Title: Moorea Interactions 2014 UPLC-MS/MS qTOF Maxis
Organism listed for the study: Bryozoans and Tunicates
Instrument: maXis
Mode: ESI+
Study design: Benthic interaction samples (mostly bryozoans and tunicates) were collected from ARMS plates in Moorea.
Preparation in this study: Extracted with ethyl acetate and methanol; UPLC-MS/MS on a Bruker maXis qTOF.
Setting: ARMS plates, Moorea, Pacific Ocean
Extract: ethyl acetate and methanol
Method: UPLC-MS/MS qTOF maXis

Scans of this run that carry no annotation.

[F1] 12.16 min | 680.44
mass | norm. int.
45.49 | 20
114.47 | 21
140.93 | 24
158.71 | 66
159.71 | 22
161.78 | 27
190.79 | 24
200.63 | 23
214.72 | 23
226.58 | 55
262.70 | 23
270.56 | 21
299.84 | 22
310.80 | 26
324.55 | 29
334.65 | 28
391.70 | 22
411.44 | 23
430.22 | 33
435.50 | 21
495.47 | 27
498.57 | 22
520.47 | 23
541.62 | 30
607.43 | 27
677.37 | 25
678.37 | 67
680.44 | 100

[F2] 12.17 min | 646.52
mass | norm. int.
118.82 | 44
124.86 | 41
162.88 | 49
166.84 | 42
168.75 | 50
173.83 | 41
226.59 | 67
242.54 | 90
251.74 | 59
302.74 | 46
336.37 | 44
341.75 | 42
362.34 | 58
363.72 | 43
370.56 | 44
400.65 | 54
441.36 | 42
503.48 | 42
506.48 | 44
576.55 | 46
584.53 | 44
584.62 | 41
612.42 | 49
642.49 | 47
642.56 | 70
643.54 | 55
644.37 | 49
646.52 | 100

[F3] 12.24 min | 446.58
mass | norm. int.
115.87 | 21
158.71 | 40
172.81 | 19
178.70 | 24
188.69 | 21
215.66 | 27
216.76 | 21
228.75 | 21
232.45 | 27
249.55 | 20
260.72 | 25
274.71 | 24
292.66 | 21
303.74 | 26
308.75 | 29
311.14 | 21
316.99 | 23
380.69 | 20
382.68 | 21
390.34 | 22
398.60 | 23
418.13 | 24
428.52 | 23
444.57 | 39
444.62 | 21
444.66 | 37
446.33 | 21
446.57 | 100

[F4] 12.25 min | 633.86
mass | norm. int.
51.51 | 5
62.82 | 5
63.93 | 5
78.62 | 5
121.08 | 5
129.95 | 5
158.71 | 11
159.06 | 5
186.40 | 5
218.69 | 5
226.59 | 100
227.59 | 15
235.75 | 4
262.75 | 4
290.76 | 5
294.47 | 13
318.71 | 5
346.74 | 5
362.35 | 27
362.52 | 5
380.33 | 5
438.57 | 5
444.51 | 4
464.49 | 5
481.60 | 5
496.59 | 5
501.56 | 5
628.93 | 5

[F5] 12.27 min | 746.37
mass | norm. int.
112.92 | 14
129.94 | 14
134.77 | 14
158.71 | 14
164.14 | 13
172.80 | 12
185.57 | 12
218.83 | 11
226.59 | 28
243.56 | 14
270.53 | 12
310.51 | 12
332.67 | 12
336.38 | 13
338.61 | 11
339.04 | 11
366.73 | 20
541.17 | 18
542.67 | 13
633.86 | 11
634.43 | 11
638.28 | 12
639.41 | 13
673.58 | 12
715.17 | 12
744.37 | 64
744.51 | 16
746.37 | 100

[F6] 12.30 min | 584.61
mass | norm. int.
106.41 | 15
108.34 | 20
115.73 | 21
128.80 | 19
158.71 | 16
193.09 | 15
222.77 | 18
226.59 | 45
232.74 | 18
243.54 | 21
260.73 | 16
310.80 | 52
352.63 | 17
374.72 | 16
384.57 | 17
430.66 | 17
498.69 | 15
554.45 | 18
580.43 | 15
581.66 | 32
582.35 | 15
582.41 | 16
582.45 | 36
582.61 | 100
582.96 | 16
584.46 | 17
584.54 | 21
584.62 | 54

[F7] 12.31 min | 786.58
mass | norm. int.
121.90 | 23
122.89 | 27
152.80 | 25
154.40 | 25
163.75 | 44
186.82 | 30
201.13 | 25
223.32 | 28
226.59 | 100
242.52 | 36
249.57 | 23
307.47 | 27
314.67 | 32
318.48 | 28
360.69 | 23
362.34 | 52
379.30 | 47
382.44 | 23
395.45 | 26
430.22 | 29
460.60 | 31
567.02 | 22
622.54 | 22
623.55 | 27
646.53 | 23
742.32 | 23
783.49 | 26
786.31 | 28

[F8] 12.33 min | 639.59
mass | norm. int.
107.07 | 30
116.90 | 26
158.71 | 30
226.59 | 100
234.76 | 39
264.00 | 25
265.50 | 25
265.53 | 33
282.81 | 56
311.82 | 33
315.41 | 29
334.65 | 36
370.24 | 25
421.74 | 25
446.64 | 32
502.62 | 33
541.77 | 28
543.66 | 28
569.56 | 26
603.08 | 28
606.46 | 29
619.54 | 30
635.41 | 28
635.52 | 28
636.36 | 26
637.53 | 67
639.59 | 59
639.91 | 32

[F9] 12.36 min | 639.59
mass | norm. int.
53.24 | 38
124.90 | 40
134.06 | 38
158.71 | 43
175.98 | 40
178.73 | 46
216.57 | 40
226.58 | 100
227.59 | 44
232.53 | 46
233.73 | 35
243.55 | 35
262.71 | 35
310.79 | 67
311.79 | 39
311.82 | 36
338.37 | 43
370.23 | 40
376.70 | 37
382.52 | 42
456.88 | 42
463.26 | 40
536.60 | 36
577.65 | 37
619.42 | 43
636.54 | 37
639.35 | 43
639.61 | 87

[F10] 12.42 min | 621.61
mass | norm. int.
62.52 | 18
122.84 | 18
122.92 | 19
136.92 | 20
158.71 | 18
216.58 | 31
226.59 | 43
235.97 | 20
236.62 | 25
264.76 | 32
292.51 | 23
310.79 | 44
334.65 | 19
337.80 | 39
348.66 | 19
367.77 | 18
486.53 | 19
522.57 | 21
554.54 | 19
557.62 | 18
558.58 | 20
605.78 | 20
617.58 | 18
618.53 | 20
619.49 | 20
619.61 | 22
621.41 | 22
621.61 | 100

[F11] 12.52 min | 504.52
mass | norm. int.
56.84 | 32
111.93 | 34
126.83 | 43
139.89 | 35
158.72 | 31
195.68 | 40
200.80 | 37
218.36 | 27
243.56 | 37
256.71 | 34
263.71 | 31
276.73 | 28
278.67 | 38
278.74 | 37
282.60 | 29
300.68 | 31
348.65 | 31
370.57 | 30
438.54 | 32
450.70 | 39
456.56 | 31
500.56 | 28
501.58 | 40
502.38 | 29
502.60 | 33
502.68 | 31
504.48 | 31
504.52 | 100

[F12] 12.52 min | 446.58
mass | norm. int.
61.48 | 26
71.86 | 30
76.18 | 29
106.88 | 24
107.79 | 23
158.71 | 22
178.70 | 46
188.68 | 24
214.71 | 30
218.79 | 38
259.60 | 26
289.08 | 30
304.82 | 26
318.69 | 23
330.64 | 24
362.69 | 24
365.32 | 22
368.22 | 24
377.84 | 37
381.36 | 26
385.63 | 25
386.63 | 23
395.02 | 23
443.60 | 23
444.04 | 28
444.64 | 24
444.92 | 24
446.58 | 100
